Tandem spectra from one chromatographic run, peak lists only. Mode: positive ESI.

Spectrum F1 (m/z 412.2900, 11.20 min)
162.045 | 0.07 / 188.041 | 0.07 / 192.018 | 0.07 / 194.062 | 0.07 / 206.009 | 0.40 / 207.977 | 0.11 / 219.995 | 0.09 / 267.100 | 0.07 / 274.042 | 0.06 / 286.018 | 0.06 / 288.111 | 0.08 / 300.064 | 0.13 / 302.051 | 0.19 / 328.087 | 0.11 / 344.102 | 0.10 / 356.126 | 0.09 / 367.086 | 1.00 / 384.092 | 0.14 / 392.075 | 0.09 / 393.072 | 0.18 / 394.073 | 0.10 / 395.110 | 0.09

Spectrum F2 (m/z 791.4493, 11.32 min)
389.093 | 0.20 / 391.132 | 0.28 / 392.087 | 0.11 / 393.070 | 0.10 / 403.063 | 0.13 / 405.066 | 1.00 / 407.087 | 0.64 / 408.046 | 0.11 / 409.081 | 0.24 / 419.024 | 0.10 / 421.029 | 0.23 / 422.126 | 0.10 / 423.035 | 0.17 / 743.399 | 0.12 / 753.435 | 0.23 / 754.462 | 0.16 / 756.449 | 0.16 / 757.433 | 0.10 / 770.450 | 0.39 / 771.451 | 0.85 / 772.447 | 0.56 / 773.446 | 0.53

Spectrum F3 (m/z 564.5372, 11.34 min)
267.027 | 0.05 / 370.230 | 0.06 / 379.135 | 0.05 / 381.083 | 0.06 / 387.020 | 0.07 / 397.098 | 0.06 / 406.969 | 0.05 / 409.028 | 0.05 / 410.080 | 0.06 / 448.106 | 0.15 / 450.088 | 1.00 / 451.153 | 0.25 / 452.107 | 0.89 / 453.114 | 0.25 / 519.159 | 0.10 / 532.144 | 0.05 / 533.020 | 0.06 / 544.219 | 0.10 / 545.163 | 0.12 / 545.766 | 0.08 / 546.262 | 0.19 / 547.245 | 0.21

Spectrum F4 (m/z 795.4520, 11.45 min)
407.073 | 0.22 / 408.168 | 0.06 / 409.085 | 1.00 / 410.062 | 0.14 / 427.081 | 0.04

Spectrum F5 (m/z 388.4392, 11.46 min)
157.116 | 0.04 / 210.964 | 0.05 / 215.095 | 0.17 / 239.043 | 0.04 / 253.038 | 0.05 / 257.047 | 0.05 / 267.019 | 0.06 / 282.159 | 0.04 / 283.968 | 0.04 / 285.026 | 0.24 / 286.101 | 0.13 / 293.052 | 0.05 / 322.138 | 0.08 / 323.192 | 0.09 / 332.995 | 0.06 / 338.081 | 0.04 / 340.084 | 0.07 / 350.101 | 0.22 / 351.109 | 0.11 / 368.110 | 1.00 / 369.114 | 0.98 / 370.070 | 0.25

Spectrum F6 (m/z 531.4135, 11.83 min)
168.955 | 0.03 / 198.984 | 0.06 / 212.965 | 0.03 / 219.990 | 0.31 / 221.017 | 0.06 / 235.021 | 0.79 / 236.047 | 0.11 / 237.061 | 0.11 / 242.969 | 0.44 / 260.928 | 0.11 / 262.111 | 0.03 / 276.961 | 0.13 / 278.976 | 0.19 / 279.926 | 0.04 / 306.941 | 0.90 / 307.956 | 0.06 / 393.025 | 0.04 / 396.655 | 0.10 / 396.991 | 0.77 / 398.013 | 0.20 / 410.989 | 1.00 / 412.032 | 0.23

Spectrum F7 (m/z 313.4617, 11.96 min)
103.083 | 0.14 / 109.118 | 0.50 / 111.063 | 0.08 / 116.992 | 0.08 / 121.114 | 0.06 / 123.068 | 0.45 / 125.116 | 0.11 / 137.027 | 0.20 / 145.025 | 0.10 / 149.103 | 0.10 / 150.967 | 0.08 / 165.029 | 0.17 / 165.204 | 0.09 / 173.064 | 0.09 / 195.179 | 0.09 / 220.975 | 0.06 / 238.856 | 0.04 / 239.149 | 0.14 / 239.775 | 0.05 / 239.994 | 0.08 / 257.151 | 1.00 / 258.190 | 0.05

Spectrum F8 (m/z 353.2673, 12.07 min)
119.098 | 0.15 / 143.071 | 0.16 / 145.015 | 0.11 / 147.066 | 0.09 / 157.041 | 0.11 / 159.081 | 0.14 / 171.034 | 0.23 / 187.093 | 0.14 / 194.984 | 0.13 / 196.977 | 0.09 / 199.027 | 0.11 / 209.051 | 0.18 / 211.052 | 0.11 / 212.996 | 0.27 / 227.045 | 0.13 / 239.067 | 0.61 / 241.046 | 0.18 / 243.073 | 0.12 / 253.063 | 0.20 / 255.032 | 0.15 / 279.053 | 0.27 / 335.105 | 1.00

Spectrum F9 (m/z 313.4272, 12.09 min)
103.010 | 0.19 / 109.063 | 0.52 / 110.930 | 0.16 / 123.072 | 1.00 / 131.116 | 0.17 / 137.058 | 0.63 / 140.056 | 0.15 / 151.023 | 0.17 / 159.044 | 0.11 / 163.167 | 0.31 / 165.123 | 0.17 / 171.022 | 0.12 / 179.100 | 0.09 / 219.115 | 0.08 / 238.969 | 0.37 / 254.115 | 0.19 / 257.190 | 0.54 / 258.053 | 0.29 / 289.897 | 0.14 / 295.078 | 0.31 / 296.137 | 0.14 / 301.022 | 0.09

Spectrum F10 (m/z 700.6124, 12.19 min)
358.058 | 0.16 / 387.071 | 0.08 / 400.082 | 0.38 / 401.114 | 0.09 / 410.098 | 1.00 / 411.066 | 0.21 / 452.149 | 0.14 / 454.130 | 0.07 / 468.142 | 0.12 / 469.141 | 0.67 / 470.149 | 0.38 / 471.152 | 0.05 / 512.207 | 0.35 / 513.192 | 0.08 / 538.221 | 0.07 / 580.299 | 0.16 / 581.318 | 0.05 / 582.256 | 0.20 / 583.264 | 0.06 / 596.295 | 0.08 / 598.344 | 0.10 / 640.316 | 0.05

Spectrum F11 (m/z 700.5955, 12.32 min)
358.056 | 0.20 / 387.059 | 0.09 / 400.064 | 0.34 / 401.087 | 0.09 / 410.095 | 1.00 / 411.069 | 0.19 / 452.169 | 0.18 / 454.138 | 0.06 / 467.136 | 0.06 / 468.176 | 0.17 / 469.149 | 0.60 / 470.151 | 0.40 / 471.195 | 0.08 / 512.200 | 0.44 / 513.205 | 0.11 / 580.284 | 0.13 / 582.251 | 0.11 / 596.317 | 0.10 / 598.343 | 0.07 / 680.486 | 0.05 / 681.329 | 0.05 / 682.732 | 0.14

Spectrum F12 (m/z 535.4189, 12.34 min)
360.085 | 0.05 / 361.165 | 0.06 / 377.053 | 0.13 / 395.049 | 0.05 / 405.011 | 0.08 / 406.071 | 0.05 / 407.132 | 0.09 / 421.024 | 0.22 / 421.973 | 0.07 / 423.049 | 1.00 / 424.044 | 0.29 / 445.075 | 0.07 / 463.212 | 0.05 / 477.188 | 0.06 / 484.898 | 0.09 / 489.066 | 0.05 / 505.059 | 0.05 / 515.142 | 0.08 / 517.241 | 0.12 / 517.535 | 0.06 / 518.041 | 0.06 / 518.366 | 0.06

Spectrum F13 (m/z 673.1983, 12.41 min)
330.964 | 0.05 / 339.086 | 0.03 / 373.021 | 0.05 / 393.099 | 0.03 / 406.975 | 0.08 / 423.045 | 0.03 / 425.087 | 1.00 / 426.064 | 0.12 / 439.056 | 0.05 / 441.055 | 0.22 / 442.040 | 0.05 / 443.046 | 0.04 / 545.218 | 0.03 / 553.223 | 0.03 / 555.225 | 0.06 / 623.256 | 0.15 / 652.495 | 0.05 / 653.428 | 0.08 / 654.181 | 0.03 / 654.526 | 0.05 / 655.272 | 0.19 / 656.263 | 0.03

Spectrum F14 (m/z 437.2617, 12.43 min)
202.995 | 0.08 / 214.122 | 0.21 / 225.039 | 0.07 / 238.954 | 0.23 / 280.030 | 0.09 / 303.022 | 0.13 / 317.053 | 0.08 / 369.115 | 0.11 / 387.033 | 0.13 / 388.061 | 1.00 / 388.996 | 0.29 / 390.086 | 0.10 / 390.980 | 0.13 / 391.984 | 0.19 / 400.992 | 0.08 / 405.046 | 0.71 / 405.179 | 0.10 / 406.124 | 0.32 / 417.112 | 0.08 / 420.043 | 0.19 / 420.687 | 0.15 / 421.102 | 0.20

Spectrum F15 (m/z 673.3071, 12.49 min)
283.178 | 0.27 / 373.043 | 0.08 / 393.158 | 0.08 / 394.079 | 0.09 / 407.054 | 0.09 / 411.028 | 0.07 / 413.066 | 0.06 / 419.076 | 0.05 / 423.104 | 0.14 / 424.082 | 0.05 / 425.082 | 1.00 / 426.056 | 0.10 / 439.065 | 0.05 / 441.023 | 0.42 / 443.088 | 0.09 / 553.189 | 0.06 / 555.201 | 0.05 / 652.503 | 0.06 / 653.297 | 0.16 / 653.536 | 0.13 / 654.382 | 0.17 / 655.248 | 0.09

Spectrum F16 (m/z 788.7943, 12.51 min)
376.992 | 0.53 / 386.015 | 0.19 / 401.111 | 0.21 / 402.991 | 0.21 / 405.021 | 0.20 / 407.039 | 0.19 / 423.036 | 0.25 / 743.457 | 0.20 / 750.392 | 0.22 / 751.551 | 0.22 / 752.510 | 0.19 / 753.410 | 0.17 / 755.336 | 1.00 / 756.291 | 0.36 / 757.345 | 0.17 / 767.472 | 0.38 / 768.452 | 0.53 / 769.476 | 0.73 / 770.450 | 0.45 / 771.368 | 0.29 / 783.539 | 0.21 / 785.447 | 0.14

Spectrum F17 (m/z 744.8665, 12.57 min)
221.081 | 0.23 / 306.036 | 0.21 / 308.988 | 0.24 / 314.190 | 0.21 / 503.269 | 0.21 / 559.179 | 0.24 / 601.491 | 0.78 / 602.492 | 0.38 / 603.389 | 0.34 / 673.328 | 0.34 / 679.342 | 0.33 / 697.500 | 0.25 / 707.505 | 0.28 / 708.379 | 0.91 / 714.610 | 0.28 / 723.980 | 0.23 / 724.234 | 0.23 / 724.526 | 0.66 / 725.422 | 1.00 / 726.298 | 0.22 / 727.184 | 0.31 / 727.467 | 0.65

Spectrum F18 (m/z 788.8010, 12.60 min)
377.024 | 0.21 / 403.046 | 0.14 / 405.090 | 0.20 / 407.090 | 0.08 / 733.481 | 0.09 / 743.398 | 0.07 / 749.531 | 0.11 / 751.401 | 0.16 / 753.400 | 0.08 / 755.363 | 1.00 / 756.346 | 0.52 / 757.343 | 0.21 / 759.449 | 0.08 / 767.497 | 0.34 / 768.483 | 0.20 / 769.449 | 0.38 / 770.477 | 0.14 / 771.444 | 0.15 / 781.565 | 0.08 / 782.549 | 0.12 / 783.456 | 0.22 / 784.558 | 0.07

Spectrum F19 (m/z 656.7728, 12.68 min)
188.902 | 0.12 / 221.059 | 0.10 / 252.938 | 0.10 / 257.027 | 0.19 / 270.999 | 0.12 / 300.803 | 0.12 / 301.060 | 0.13 / 311.105 | 0.09 / 357.003 | 0.16 / 383.041 | 0.13 / 407.027 | 0.11 / 408.043 | 0.21 / 409.159 | 0.96 / 425.076 | 1.00 / 427.071 | 0.17 / 468.179 | 0.10 / 471.117 | 0.29 / 495.223 | 0.09 / 539.238 | 0.12 / 594.209 | 0.09 / 639.428 | 0.44 / 640.319 | 0.15

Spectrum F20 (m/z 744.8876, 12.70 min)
257.004 | 0.15 / 308.254 | 0.20 / 376.962 | 0.19 / 463.132 | 0.14 / 601.476 | 0.84 / 602.494 | 0.42 / 603.508 | 0.38 / 641.080 | 0.15 / 641.280 | 0.13 / 642.268 | 0.13 / 695.419 | 0.13 / 697.259 | 1.00 / 698.260 | 0.35 / 706.438 | 0.15 / 707.456 | 0.25 / 709.379 | 0.15 / 723.362 | 0.16 / 724.424 | 0.54 / 725.362 | 0.62 / 725.547 | 0.14 / 726.357 | 0.36 / 727.361 | 0.37

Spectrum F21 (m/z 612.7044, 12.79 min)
177.019 | 0.21 / 188.973 | 0.33 / 213.066 | 0.25 / 220.928 | 0.29 / 257.046 | 1.00 / 257.934 | 0.10 / 264.944 | 0.21 / 283.145 | 0.12 / 301.096 | 0.86 / 302.051 | 0.14 / 339.015 | 0.15 / 352.958 | 0.10 / 370.992 | 0.38 / 383.081 | 0.13 / 427.126 | 0.96 / 428.161 | 0.12 / 452.089 | 0.10 / 539.287 | 0.60 / 540.283 | 0.19 / 594.544 | 0.10 / 595.109 | 0.29 / 595.370 | 0.30

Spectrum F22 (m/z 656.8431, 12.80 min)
301.060 | 0.03 / 355.055 | 0.03 / 357.109 | 0.05 / 379.077 | 0.02 / 383.080 | 0.03 / 407.147 | 0.03 / 409.080 | 1.00 / 410.028 | 0.07 / 425.042 | 0.27 / 427.101 | 0.11 / 468.157 | 0.03 / 469.104 | 0.03 / 471.154 | 0.05 / 539.123 | 0.04 / 553.176 | 0.05 / 554.208 | 0.03 / 583.313 | 0.02 / 596.234 | 0.03 / 625.554 | 0.03 / 638.581 | 0.03 / 639.362 | 0.04 / 640.289 | 0.03

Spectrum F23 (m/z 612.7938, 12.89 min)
188.927 | 0.35 / 256.927 | 0.79 / 264.953 | 0.41 / 300.977 | 0.61 / 301.186 | 0.37 / 316.053 | 0.30 / 325.044 | 0.34 / 371.040 | 0.43 / 379.031 | 0.37 / 380.158 | 0.46 / 408.148 | 0.37 / 425.074 | 0.48 / 427.111 | 0.66 / 439.270 | 0.31 / 449.126 | 0.73 / 452.023 | 0.34 / 453.162 | 0.47 / 493.177 | 1.00 / 539.229 | 0.56 / 549.178 | 0.38 / 594.722 | 0.40 / 595.335 | 0.50

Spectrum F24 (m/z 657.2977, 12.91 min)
358.076 | 0.04 / 359.038 | 0.03 / 387.078 | 0.02 / 400.054 | 0.10 / 401.089 | 0.03 / 409.115 | 1.00 / 410.083 | 0.48 / 411.079 | 0.10 / 425.080 | 0.18 / 426.082 | 0.06 / 427.089 | 0.03 / 452.102 | 0.05 / 469.146 | 0.29 / 470.148 | 0.17 / 471.137 | 0.03 / 528.201 | 0.04 / 538.201 | 0.03 / 582.263 | 0.06 / 596.285 | 0.12 / 597.351 | 0.04 / 598.294 | 0.04 / 638.364 | 0.03

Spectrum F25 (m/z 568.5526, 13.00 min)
177.010 | 0.09 / 189.012 | 0.43 / 220.975 | 0.10 / 257.034 | 0.41 / 295.127 | 0.10 / 301.074 | 0.41 / 327.022 | 0.38 / 338.296 | 0.09 / 339.068 | 0.13 / 383.065 | 1.00 / 388.092 | 0.17 / 407.068 | 0.12 / 409.173 | 0.12 / 495.119 | 0.32 / 522.176 | 0.10 / 524.168 | 0.15 / 548.345 | 0.10 / 548.959 | 0.10 / 549.320 | 0.13 / 550.376 | 0.18 / 551.279 | 0.49 / 552.222 | 0.14

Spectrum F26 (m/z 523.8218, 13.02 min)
145.086 | 0.11 / 177.038 | 0.17 / 189.023 | 0.34 / 213.111 | 0.06 / 220.967 | 0.05 / 251.073 | 0.06 / 257.049 | 0.36 / 257.958 | 0.03 / 264.956 | 0.04 / 283.029 | 0.31 / 295.055 | 0.05 / 301.093 | 0.33 / 339.077 | 1.00 / 340.078 | 0.04 / 365.168 | 0.03 / 407.021 | 0.06 / 451.176 | 0.58 / 452.215 | 0.04 / 463.136 | 0.20 / 506.231 | 0.04 / 506.696 | 0.09 / 507.226 | 0.37

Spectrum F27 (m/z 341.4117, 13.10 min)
101.082 | 0.07 / 103.132 | 0.07 / 107.132 | 0.08 / 109.085 | 0.62 / 111.137 | 0.40 / 123.095 | 1.00 / 135.086 | 0.10 / 137.090 | 0.39 / 139.000 | 0.06 / 145.072 | 0.07 / 151.038 | 0.10 / 153.129 | 0.09 / 163.194 | 0.12 / 200.944 | 0.07 / 204.979 | 0.08 / 229.094 | 0.08 / 247.126 | 0.06 / 267.217 | 0.17 / 283.832 | 0.11 / 285.107 | 0.96 / 286.219 | 0.11 / 329.932 | 0.08

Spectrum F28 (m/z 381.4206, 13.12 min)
142.021 | 0.21 / 146.991 | 0.21 / 159.022 | 0.30 / 161.990 | 0.38 / 183.010 | 0.21 / 215.069 | 0.45 / 251.041 | 0.37 / 252.147 | 0.34 / 255.053 | 0.22 / 279.147 | 0.41 / 282.115 | 0.29 / 283.178 | 0.21 / 291.897 | 0.21 / 295.036 | 0.20 / 299.054 | 0.73 / 343.366 | 0.51 / 350.991 | 0.36 / 360.280 | 0.37 / 360.881 | 0.23 / 361.138 | 0.47 / 362.013 | 0.74 / 363.152 | 1.00

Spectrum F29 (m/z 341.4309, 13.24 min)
103.043 | 0.22 / 109.047 | 1.00 / 111.073 | 0.11 / 121.104 | 0.31 / 123.068 | 0.26 / 136.972 | 0.12 / 173.145 | 0.12 / 189.865 | 0.12 / 229.281 | 0.17 / 231.106 | 0.15 / 241.093 | 0.24 / 269.013 | 0.29 / 282.866 | 0.13 / 285.114 | 0.85 / 302.990 | 0.12 / 311.147 | 0.12 / 320.991 | 0.14 / 321.867 | 0.13 / 323.002 | 0.16 / 324.084 | 0.13 / 329.128 | 0.14 / 330.241 | 0.13

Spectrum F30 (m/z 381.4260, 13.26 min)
185.147 | 0.33 / 199.084 | 0.17 / 230.928 | 0.17 / 235.001 | 0.16 / 240.835 | 0.19 / 253.012 | 0.31 / 269.131 | 0.13 / 270.902 | 0.25 / 283.022 | 0.22 / 296.148 | 0.18 / 310.147 | 0.13 / 325.185 | 0.22 / 335.022 | 0.15 / 336.990 | 0.17 / 338.962 | 0.26 / 359.241 | 0.13 / 360.930 | 0.71 / 362.021 | 0.24 / 363.130 | 1.00 / 363.991 | 0.16 / 365.178 | 0.16 / 369.959 | 0.30

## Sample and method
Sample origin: Fungi
Mass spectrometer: amaZon X
Preparation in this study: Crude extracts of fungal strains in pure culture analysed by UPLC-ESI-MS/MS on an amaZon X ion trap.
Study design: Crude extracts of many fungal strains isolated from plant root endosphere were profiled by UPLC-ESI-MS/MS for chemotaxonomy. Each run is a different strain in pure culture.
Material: crude extract of pure fungal culture
Method: UPLC-ESI-MS/MS, amaZon X
Setting: root endosphere isolate
Title: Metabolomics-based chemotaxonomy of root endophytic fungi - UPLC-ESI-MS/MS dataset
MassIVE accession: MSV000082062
